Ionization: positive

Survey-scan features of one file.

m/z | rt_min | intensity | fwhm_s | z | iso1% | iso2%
846.668 | 17.31 | 1.4e1 | 3 | - | - | -
599.520 | 17.32 | 3.9e1 | 12 | - | - | -
537.504 | 17.32 | 3.6e1 | 6 | - | - | -
677.650 | 17.32 | 3.0e1 | 4 | - | - | -
693.723 | 17.32 | 2.1e1 | 6 | - | - | -
112.086 | 17.32 | 2.1e1 | 7 | - | - | -
677.460 | 17.32 | 1.7e1 | 3 | - | - | -
136.022 | 17.32 | 1.2e1 | 4 | - | - | -
419.317 | 17.33 | 3.5e1 | 4 | - | - | -
102.089 | 17.33 | 2.6e1 | 8 | - | - | -
652.643 | 17.33 | 5.5e1 | 5 | - | - | -
656.590 | 17.33 | 4.8e1 | 9 | - | - | -
702.676 | 17.33 | 4.4e1 | 5 | - | - | -
655.553 | 17.33 | 2.8e1 | 5 | - | - | -
567.560 | 17.34 | 5.1e1 | 6 | - | - | -
704.677 | 17.34 | 4.7e1 | 5 | - | - | -
551.522 | 17.34 | 4.6e1 | 7 | - | - | -
682.649 | 17.34 | 3.9e1 | 2 | - | - | -
512.498 | 17.34 | 3.3e1 | 3 | - | - | -
570.589 | 17.34 | 3.3e1 | 6 | - | - | -
339.347 | 17.34 | 2.8e1 | 3 | - | - | -
273.169 | 17.34 | 2.5e1 | 3 | - | - | -
355.278 | 17.34 | 2.0e1 | 7 | - | - | -
733.704 | 17.34 | 1.7e1 | 2 | - | - | -
704.501 | 17.34 | 1.3e1 | 4 | - | - | -
526.424 | 17.35 | 2.9e1 | 6 | - | - | -
514.523 | 17.35 | 2.8e1 | 7 | - | - | -
643.585 | 17.36 | 5.1e1 | 10 | - | - | -
669.601 | 17.36 | 4.2e1 | 5 | - | - | -
586.526 | 17.36 | 4.0e1 | 5 | - | - | -
399.304 | 17.36 | 3.5e1 | 3 | - | - | -
672.621 | 17.37 | 4.9e1 | 4 | - | - | -
726.651 | 17.37 | 3.5e1 | 9 | - | - | -
685.642 | 17.37 | 2.6e1 | 5 | - | - | -
526.522 | 17.38 | 4.6e1 | 9 | - | - | -
522.488 | 17.38 | 4.3e1 | 5 | - | - | -
640.609 | 17.38 | 4.1e1 | 5 | - | - | -
746.721 | 17.38 | 2.3e1 | 7 | - | - | -
579.560 | 17.39 | 5.4e1 | 4 | - | - | -
615.546 | 17.39 | 5.0e1 | 7 | - | - | -
539.520 | 17.39 | 4.6e1 | 11 | - | - | -
694.700 | 17.39 | 4.0e1 | 7 | - | - | -
734.668 | 17.39 | 4.0e1 | 5 | - | - | -
671.609 | 17.39 | 3.8e1 | 4 | - | - | -
573.501 | 17.39 | 3.7e1 | 3 | - | - | -
547.482 | 17.39 | 3.6e1 | 6 | - | - | -
613.530 | 17.39 | 3.1e1 | 5 | - | - | -
313.236 | 17.39 | 2.9e1 | 8 | - | - | -
506.456 | 17.39 | 2.9e1 | 8 | - | - | -
530.447 | 17.39 | 2.6e1 | 5 | - | - | -
226.957 | 17.39 | 2.1e1 | 7 | - | - | -
651.498 | 17.39 | 1.5e1 | 5 | - | - | -
614.549 | 17.39 | 4.9e1 | 8 | - | - | -
665.443 | 17.39 | 3.6e1 | 2 | - | - | -
770.604 | 17.39 | 1.4e1 | 3 | - | - | -
700.639 | 17.40 | 5.3e1 | 6 | - | - | -
546.496 | 17.40 | 5.3e1 | 15 | - | - | -
668.615 | 17.40 | 5.2e1 | 4 | - | - | -
540.535 | 17.41 | 5.5e1 | 10 | - | - | -
265.967 | 17.41 | 3.0e1 | 8 | - | - | -
528.540 | 17.41 | 2.6e1 | 5 | - | - | -
509.474 | 17.41 | 2.2e1 | 4 | - | - | -
511.501 | 17.41 | 2.1e1 | 4 | - | - | -
904.691 | 17.41 | 1.6e1 | 4 | - | - | -
860.666 | 17.41 | 1.4e1 | 3 | - | - | -
706.510 | 17.41 | 1.1e1 | 4 | - | - | -
579.548 | 17.42 | 5.5e1 | 2 | - | - | -
666.674 | 17.42 | 5.2e1 | 8 | - | - | -
510.483 | 17.42 | 4.8e1 | 6 | - | - | -
587.517 | 17.42 | 3.8e1 | 8 | - | - | -
626.554 | 17.42 | 3.8e1 | 6 | - | - | -
740.687 | 17.42 | 2.8e1 | 6 | - | - | -
438.386 | 17.42 | 2.0e1 | 4 | - | - | -
542.448 | 17.42 | 1.4e1 | 3 | - | - | -
753.648 | 17.42 | 1.3e1 | 5 | - | - | -
577.536 | 17.43 | 5.4e1 | 9 | - | - | -
589.532 | 17.43 | 5.3e1 | 22 | - | - | -
651.656 | 17.43 | 5.2e1 | 4 | - | - | -
534.486 | 17.43 | 5.1e1 | 4 | - | - | -
535.484 | 17.43 | 4.4e1 | 15 | - | - | -
494.467 | 17.43 | 2.5e1 | 10 | - | - | -
507.461 | 17.43 | 2.3e1 | 5 | - | - | -
748.543 | 17.43 | 2.1e1 | 4 | - | - | -
158.967 | 17.43 | 1.8e1 | 5 | - | - | -
619.431 | 17.43 | 1.8e1 | 7 | - | - | -
504.436 | 17.43 | 1.7e1 | 8 | - | - | -
595.578 | 17.44 | 5.3e1 | 3 | - | - | -
645.591 | 17.44 | 5.2e1 | 5 | - | - | -
357.259 | 17.44 | 4.5e1 | 9 | - | - | -
670.601 | 17.44 | 3.9e1 | 3 | - | - | -
466.425 | 17.44 | 2.2e1 | 4 | - | - | -
686.188 | 17.44 | 1.9e1 | 4 | - | - | -
525.504 | 17.44 | 3.6e1 | 6 | - | - | -
533.473 | 17.44 | 3.4e1 | 14 | - | - | -
443.323 | 17.44 | 3.1e1 | 4 | - | - | -
684.193 | 17.44 | 2.7e1 | 8 | - | - | -
628.562 | 17.45 | 4.7e1 | 6 | - | - | -
561.502 | 17.45 | 4.1e1 | 10 | - | - | -
706.692 | 17.45 | 4.1e1 | 3 | - | - | -
217.106 | 17.45 | 3.2e1 | 4 | - | - | -
494.449 | 17.45 | 3.0e1 | 4 | - | - | -
273.169 | 17.45 | 2.3e1 | 4 | - | - | -
507.452 | 17.45 | 2.2e1 | 5 | - | - | -
743.466 | 17.45 | 2.0e1 | 5 | - | - | -
735.487 | 17.45 | 1.1e1 | 5 | - | - | -
710.661 | 17.46 | 4.1e1 | 7 | - | - | -
528.548 | 17.46 | 2.7e1 | 12 | - | - | -
777.577 | 17.46 | 2.1e1 | 5 | - | - | -
772.616 | 17.46 | 1.7e1 | 6 | - | - | -
615.536 | 17.47 | 4.5e1 | 6 | - | - | -
698.210 | 17.47 | 3.4e1 | 5 | - | - | -
511.484 | 17.47 | 2.7e1 | 5 | - | - | -
261.135 | 17.47 | 1.5e1 | 4 | - | - | -
534.494 | 17.48 | 4.8e1 | 8 | - | - | -
496.483 | 17.48 | 2.4e1 | 3 | - | - | -
336.306 | 17.48 | 1.7e1 | 3 | - | - | -
503.428 | 17.48 | 1.6e1 | 9 | - | - | -
688.659 | 17.49 | 5.3e1 | 7 | - | - | -
508.475 | 17.49 | 4.5e1 | 6 | - | - | -
484.382 | 17.49 | 2.3e1 | 6 | - | - | -
736.523 | 17.49 | 1.8e1 | 4 | - | - | -
149.933 | 17.49 | 1.6e1 | 4 | - | - | -
574.524 | 17.50 | 4.8e1 | 4 | - | - | -
573.496 | 17.50 | 3.6e1 | 4 | - | - | -
673.622 | 17.50 | 3.4e1 | 3 | - | - | -
524.501 | 17.50 | 4.3e1 | 5 | - | - | -
429.301 | 17.50 | 3.8e1 | 5 | - | - | -
406.327 | 17.50 | 3.3e1 | 5 | - | - | -
542.558 | 17.50 | 2.1e1 | 5 | - | - | -
512.405 | 17.50 | 1.7e1 | 5 | - | - | -
527.547 | 17.50 | 1.3e1 | 3 | - | - | -
690.662 | 17.51 | 5.5e1 | 3 | - | - | -
567.560 | 17.51 | 5.2e1 | 14 | - | - | -
182.189 | 17.51 | 5.2e1 | 3 | - | - | -
623.613 | 17.51 | 5.1e1 | 5 | - | - | -
589.543 | 17.51 | 4.9e1 | 5 | - | - | -
539.520 | 17.51 | 3.8e1 | 6 | - | - | -
357.264 | 17.51 | 3.7e1 | 8 | - | - | -
556.581 | 17.51 | 2.5e1 | 2 | - | - | -
498.498 | 17.51 | 2.4e1 | 7 | - | - | -
750.698 | 17.51 | 2.1e1 | 5 | - | - | -
124.085 | 17.51 | 1.2e1 | 5 | - | - | -
147.933 | 17.51 | 1.1e1 | 4 | - | - | -
549.515 | 17.52 | 4.1e1 | 9 | - | - | -
655.571 | 17.52 | 3.3e1 | 6 | - | - | -
597.623 | 17.52 | 2.5e1 | 5 | - | - | -
713.635 | 17.52 | 2.5e1 | 5 | - | - | -
647.603 | 17.53 | 5.4e1 | 6 | - | - | -
696.655 | 17.53 | 4.8e1 | 7 | - | - | -
217.100 | 17.53 | 3.1e1 | 5 | - | - | -
102.090 | 17.53 | 2.4e1 | 4 | - | - | -
514.528 | 17.53 | 1.5e1 | 4 | - | - | -
545.500 | 17.53 | 1.4e1 | 4 | - | - | -
567.552 | 17.54 | 4.8e1 | 8 | - | - | -
537.506 | 17.54 | 4.4e1 | 4 | - | - | -
615.545 | 17.54 | 3.9e1 | 4 | - | - | -
512.514 | 17.54 | 3.5e1 | 14 | - | - | -
687.630 | 17.54 | 3.2e1 | 3 | - | - | -
313.236 | 17.54 | 2.8e1 | 7 | - | - | -
483.455 | 17.54 | 1.4e1 | 7 | - | - | -
551.520 | 17.55 | 5.2e1 | 7 | - | - | -
675.651 | 17.55 | 4.1e1 | 4 | - | - | -
546.481 | 17.55 | 3.8e1 | 6 | - | - | -
586.515 | 17.55 | 4.7e1 | 11 | - | - | -
522.485 | 17.55 | 4.2e1 | 5 | - | - | -
492.453 | 17.55 | 2.0e1 | 4 | - | - | -
452.404 | 17.55 | 2.0e1 | 7 | - | - | -
498.398 | 17.55 | 1.3e1 | 4 | - | - | -
597.499 | 17.56 | 4.2e1 | 4 | - | - | -
641.563 | 17.56 | 4.1e1 | 5 | - | - | -
657.598 | 17.56 | 3.8e1 | 4 | - | - | -
673.629 | 17.56 | 3.8e1 | 6 | - | - | -
532.471 | 17.56 | 3.0e1 | 3 | - | - | -
683.621 | 17.56 | 3.0e1 | 5 | - | - | -
625.644 | 17.56 | 2.2e1 | 3 | - | - | -
581.574 | 17.57 | 5.1e1 | 5 | - | - | -
724.705 | 17.57 | 3.4e1 | 5 | - | - | -
523.486 | 17.57 | 3.3e1 | 9 | - | - | -
506.465 | 17.57 | 2.5e1 | 10 | - | - | -
371.273 | 17.57 | 2.5e1 | 11 | - | - | -
561.497 | 17.58 | 4.6e1 | 4 | - | - | -
520.475 | 17.58 | 3.3e1 | 3 | - | - | -
572.504 | 17.58 | 3.2e1 | 5 | - | - | -
513.400 | 17.58 | 2.5e1 | 3 | - | - | -
541.543 | 17.58 | 2.3e1 | 8 | - | - | -
522.495 | 17.59 | 3.9e1 | 8 | - | - | -
445.319 | 17.59 | 3.3e1 | 8 | - | - | -
116.108 | 17.59 | 1.3e1 | 3 | - | - | -
401.288 | 17.60 | 4.3e1 | 9 | - | - | -
273.168 | 17.60 | 2.9e1 | 10 | - | - | -
750.739 | 17.60 | 1.9e1 | 4 | - | - | -
742.475 | 17.60 | 1.3e1 | 3 | - | - | -
633.589 | 17.61 | 5.2e1 | 6 | - | - | -
635.621 | 17.61 | 4.8e1 | 5 | - | - | -
145.986 | 17.61 | 3.1e1 | 3 | - | - | -
570.575 | 17.61 | 2.8e1 | 3 | - | - | -
707.483 | 17.61 | 2.3e1 | 6 | - | - | -
158.968 | 17.61 | 4.5e1 | 4 | - | - | -
675.634 | 17.61 | 4.2e1 | 9 | - | - | -
644.598 | 17.62 | 5.5e1 | 5 | - | - | -
577.534 | 17.62 | 5.3e1 | 12 | - | - | -
645.589 | 17.62 | 4.9e1 | 7 | - | - | -
744.695 | 17.62 | 3.0e1 | 3 | - | - | -
749.737 | 17.62 | 1.9e1 | 4 | - | - | -
514.540 | 17.62 | 1.8e1 | 5 | - | - | -
498.903 | 17.62 | 1.8e1 | 4 | - | - | -
380.342 | 17.62 | 1.5e1 | 5 | - | - | -
410.336 | 17.62 | 1.2e1 | 5 | - | - | -
649.634 | 17.63 | 4.9e1 | 8 | - | - | -
357.262 | 17.63 | 3.9e1 | 5 | - | - | -
129.990 | 17.63 | 3.6e1 | 10 | - | - | -
765.532 | 17.63 | 3.2e1 | 3 | - | - | -
546.492 | 17.63 | 3.1e1 | 7 | - | - | -
533.458 | 17.63 | 2.9e1 | 3 | - | - | -
543.448 | 17.63 | 2.8e1 | 5 | - | - | -
495.457 | 17.63 | 1.9e1 | 2 | - | - | -
603.542 | 17.64 | 5.5e1 | 9 | - | - | -
651.641 | 17.64 | 4.8e1 | 7 | - | - | -
720.701 | 17.64 | 4.6e1 | 4 | - | - | -
684.620 | 17.64 | 3.7e1 | 5 | - | - | -
537.506 | 17.64 | 3.2e1 | 6 | - | - | -
515.407 | 17.64 | 2.2e1 | 3 | - | - | -
623.619 | 17.65 | 4.8e1 | 8 | - | - | -
158.964 | 17.65 | 4.6e1 | 10 | - | - | -
669.607 | 17.65 | 3.8e1 | 6 | - | - | -
597.607 | 17.65 | 3.3e1 | 6 | - | - | -
445.309 | 17.65 | 3.0e1 | 4 | - | - | -
790.239 | 17.65 | 1.6e1 | 3 | - | - | -
326.883 | 17.65 | 1.5e1 | 7 | - | - | -
801.637 | 17.66 | 1.7e1 | 4 | - | - | -
643.578 | 17.66 | 5.3e1 | 11 | - | - | -
579.556 | 17.66 | 5.2e1 | 3 | - | - | -
510.495 | 17.66 | 4.6e1 | 4 | - | - | -
145.980 | 17.66 | 3.5e1 | 4 | - | - | -
545.470 | 17.66 | 3.1e1 | 5 | - | - | -
685.431 | 17.67 | 2.9e1 | 3 | - | - | -
406.326 | 17.67 | 2.8e1 | 7 | - | - | -
217.101 | 17.67 | 2.6e1 | 5 | - | - | -
775.677 | 17.67 | 1.8e1 | 4 | - | - | -
583.482 | 17.67 | 1.6e1 | 3 | - | - | -
796.708 | 17.67 | 1.5e1 | 4 | - | - | -
647.601 | 17.68 | 5.3e1 | 8 | - | - | -
540.548 | 17.68 | 5.0e1 | 4 | - | - | -
656.593 | 17.68 | 5.0e1 | 11 | - | - | -
508.480 | 17.68 | 3.0e1 | 6 | - | - | -
385.291 | 17.68 | 2.8e1 | 9 | - | - | -
399.310 | 17.68 | 2.0e1 | 5 | - | - | -
494.459 | 17.68 | 1.8e1 | 6 | - | - | -
479.428 | 17.68 | 1.6e1 | 7 | - | - | -
690.672 | 17.69 | 5.4e1 | 5 | - | - | -
637.622 | 17.69 | 5.2e1 | 3 | - | - | -
560.505 | 17.69 | 4.6e1 | 11 | - | - | -
528.411 | 17.69 | 2.1e1 | 3 | - | - | -
497.488 | 17.69 | 2.0e1 | 4 | - | - | -
601.523 | 17.70 | 5.4e1 | 4 | - | - | -
663.653 | 17.70 | 5.0e1 | 7 | - | - | -
673.611 | 17.70 | 4.3e1 | 5 | - | - | -
531.446 | 17.70 | 3.4e1 | 3 | - | - | -
763.513 | 17.70 | 3.2e1 | 5 | - | - | -
450.396 | 17.70 | 1.4e1 | 5 | - | - | -
641.572 | 17.71 | 5.3e1 | 6 | - | - | -
629.563 | 17.71 | 5.2e1 | 13 | - | - | -
643.571 | 17.71 | 4.9e1 | 6 | - | - | -
719.538 | 17.71 | 3.9e1 | 6 | - | - | -
535.487 | 17.71 | 3.8e1 | 7 | - | - | -
482.455 | 17.71 | 3.2e1 | 5 | - | - | -
549.503 | 17.72 | 5.4e1 | 9 | - | - | -
575.517 | 17.72 | 5.2e1 | 20 | - | - | -
658.623 | 17.72 | 4.4e1 | 4 | - | - | -
522.489 | 17.72 | 4.7e1 | 6 | - | - | -
702.675 | 17.72 | 4.3e1 | 4 | - | - | -
510.489 | 17.72 | 3.5e1 | 3 | - | - | -
519.459 | 17.72 | 2.7e1 | 3 | - | - | -
505.441 | 17.72 | 2.6e1 | 12 | - | - | -
490.429 | 17.72 | 1.7e1 | 4 | - | - | -
466.414 | 17.72 | 1.6e1 | 5 | - | - | -
485.359 | 17.72 | 1.4e1 | 4 | - | - | -
548.512 | 17.73 | 5.3e1 | 20 | - | - | -
600.532 | 17.73 | 5.3e1 | 16 | - | - | -
536.505 | 17.73 | 5.0e1 | 6 | - | - | -
585.495 | 17.73 | 3.4e1 | 7 | - | - | -
735.669 | 17.73 | 2.3e1 | 5 | - | - | -
498.502 | 17.73 | 2.1e1 | 5 | - | - | -
464.404 | 17.73 | 1.4e1 | 4 | - | - | -
663.637 | 17.74 | 5.2e1 | 5 | - | - | -
637.639 | 17.74 | 4.8e1 | 6 | - | - | -
654.601 | 17.74 | 4.7e1 | 3 | - | - | -
551.525 | 17.74 | 4.7e1 | 9 | - | - | -
694.482 | 17.74 | 3.2e1 | 5 | - | - | -
226.957 | 17.74 | 2.9e1 | 4 | - | - | -
313.234 | 17.74 | 2.2e1 | 6 | - | - | -
497.478 | 17.74 | 1.7e1 | 3 | - | - | -
631.576 | 17.75 | 5.2e1 | 5 | - | - | -
524.510 | 17.75 | 5.0e1 | 9 | - | - | -
704.692 | 17.75 | 4.1e1 | 4 | - | - | -
401.288 | 17.75 | 3.5e1 | 3 | - | - | -
694.497 | 17.75 | 3.4e1 | 4 | - | - | -
357.260 | 17.75 | 3.2e1 | 4 | - | - | -
506.471 | 17.75 | 2.4e1 | 6 | - | - | -
385.285 | 17.75 | 2.4e1 | 4 | - | - | -
659.617 | 17.76 | 4.6e1 | 6 | - | - | -
586.521 | 17.76 | 4.3e1 | 5 | - | - | -
728.694 | 17.76 | 3.3e1 | 4 | - | - | -
543.437 | 17.76 | 2.1e1 | 3 | - | - | -
687.406 | 17.76 | 1.6e1 | 4 | - | - | -
250.171 | 17.76 | 1.0e1 | 5 | - | - | -
641.562 | 17.77 | 4.3e1 | 3 | - | - | -
525.503 | 17.77 | 3.5e1 | 5 | - | - | -
708.497 | 17.77 | 3.5e1 | 4 | - | - | -
511.487 | 17.77 | 2.8e1 | 3 | - | - | -
507.453 | 17.77 | 2.4e1 | 3 | - | - | -
391.287 | 17.77 | 2.3e1 | 4 | - | - | -
574.521 | 17.77 | 5.1e1 | 7 | - | - | -
657.592 | 17.77 | 4.7e1 | 11 | - | - | -
523.492 | 17.77 | 4.0e1 | 6 | - | - | -
669.601 | 17.77 | 3.9e1 | 3 | - | - | -
532.473 | 17.77 | 3.0e1 | 8 | - | - | -
509.481 | 17.77 | 2.6e1 | 7 | - | - | -
424.357 | 17.77 | 2.1e1 | 5 | - | - | -
463.390 | 17.77 | 1.5e1 | 3 | - | - | -
170.095 | 17.78 | 1.5e1 | 4 | - | - | -
535.493 | 17.79 | 4.9e1 | 3 | - | - | -
520.476 | 17.79 | 3.2e1 | 7 | - | - | -
684.629 | 17.80 | 4.5e1 | 6 | - | - | -
137.964 | 17.82 | 4.9e1 | 4 | - | - | -
520.720 | 17.82 | 3.1e1 | 4 | - | - | -
139.924 | 17.83 | 4.2e1 | 2 | - | - | -
244.885 | 17.83 | 3.8e1 | 3 | - | - | -
109.964 | 17.83 | 3.7e1 | 3 | - | - | -
108.962 | 17.83 | 3.2e1 | 2 | - | - | -
358.809 | 17.83 | 5.2e1 | 8 | - | - | -
140.954 | 17.84 | 3.5e1 | 4 | - | - | -
201.010 | 17.84 | 2.6e1 | 4 | - | - | -
117.934 | 17.85 | 2.0e1 | 4 | - | - | -
546.649 | 17.87 | 1.9e1 | 4 | - | - | -
497.692 | 17.87 | 8.1e0 | 3 | - | - | -
396.735 | 17.88 | 4.6e1 | 3 | - | - | -
372.711 | 17.88 | 2.1e1 | 4 | - | - | -
155.982 | 17.88 | 2.1e1 | 3 | - | - | -
139.468 | 17.88 | 1.8e1 | 2 | - | - | -
174.952 | 17.88 | 4.0e1 | 6 | - | - | -
312.813 | 17.88 | 3.8e1 | 4 | - | - | -
413.732 | 17.88 | 2.2e1 | 4 | - | - | -
429.744 | 17.88 | 2.2e1 | 5 | - | - | -
482.676 | 17.88 | 1.4e1 | 3 | - | - | -
293.857 | 17.89 | 4.9e1 | 5 | - | - | -
133.930 | 17.89 | 4.4e1 | 4 | - | - | -
203.972 | 17.90 | 3.3e1 | 3 | - | - | -
272.889 | 17.90 | 2.3e1 | 4 | - | - | -
151.949 | 17.90 | 9.9e0 | 3 | - | - | -
434.717 | 17.92 | 2.6e1 | 5 | - | - | -
129.955 | 17.92 | 2.5e1 | 13 | - | - | -
180.981 | 17.92 | 1.9e1 | 3 | - | - | -
217.863 | 17.92 | 1.9e1 | 6 | - | - | -
127.967 | 17.92 | 1.7e1 | 9 | - | - | -
117.959 | 17.93 | 1.7e1 | 4 | - | - | -
143.042 | 17.93 | 1.4e1 | 8 | - | - | -
112.519 | 17.93 | 1.0e1 | 3 | - | - | -
356.800 | 17.93 | 7.1e0 | 6 | - | - | -
259.884 | 17.94 | 4.1e1 | 5 | - | - | -
110.520 | 17.94 | 3.7e1 | 14 | - | - | -
148.470 | 17.94 | 1.4e1 | 2 | - | - | -
149.955 | 17.94 | 5.5e1 | 8 | - | - | -
126.962 | 17.94 | 3.2e1 | 13 | - | - | -
494.798 | 17.95 | 3.0e1 | 5 | - | - | -
112.515 | 17.95 | 1.2e1 | 6 | - | - | -
263.864 | 17.96 | 3.5e1 | 3 | - | - | -
131.970 | 17.96 | 2.4e1 | 5 | - | - | -
361.791 | 17.96 | 1.2e1 | 3 | - | - | -
122.966 | 17.96 | 1.0e1 | 3 | - | - | -
364.783 | 17.96 | 7.1e0 | 3 | - | - | -
145.932 | 17.97 | 5.5e1 | 20 | - | - | -
117.940 | 17.97 | 2.6e1 | 5 | - | - | -
109.021 | 17.97 | 1.9e1 | 9 | - | - | -
125.467 | 17.97 | 1.6e1 | 3 | - | - | -
262.862 | 17.98 | 3.4e1 | 5 | - | - | -
130.009 | 17.98 | 2.5e1 | 12 | - | - | -
336.860 | 17.98 | 1.1e1 | 5 | - | - | -
480.724 | 17.99 | 2.5e1 | 3 | - | - | -
172.962 | 17.99 | 2.3e1 | 4 | - | - | -
642.626 | 17.99 | 8.1e0 | 7 | - | - | -
132.975 | 17.99 | 8.1e0 | 5 | - | - | -
206.924 | 17.99 | 1.0e1 | 5 | - | - | -
302.894 | 17.99 | 8.1e0 | 4 | - | - | -
299.905 | 18.00 | 2.9e1 | 5 | - | - | -
102.013 | 18.00 | 1.8e1 | 9 | - | - | -
127.454 | 18.00 | 1.8e1 | 6 | - | - | -
254.914 | 18.00 | 1.1e1 | 4 | - | - | -
277.874 | 18.01 | 1.7e1 | 3 | - | - | -
304.890 | 18.02 | 3.8e1 | 5 | - | - | -
230.891 | 18.02 | 1.9e1 | 10 | - | - | -
297.909 | 18.02 | 9.0e0 | 4 | - | - | -
103.954 | 18.02 | 7.1e0 | 4 | - | - | -
244.871 | 18.03 | 2.3e1 | 4 | - | - | -
152.995 | 18.03 | 2.2e1 | 4 | - | - | -
139.000 | 18.04 | 1.9e1 | 5 | - | - | -
406.788 | 18.05 | 2.2e1 | 8 | - | - | -
131.930 | 18.05 | 2.1e1 | 3 | - | - | -
238.373 | 18.05 | 1.5e1 | 4 | - | - | -
407.751 | 18.05 | 8.1e0 | 5 | - | - | -
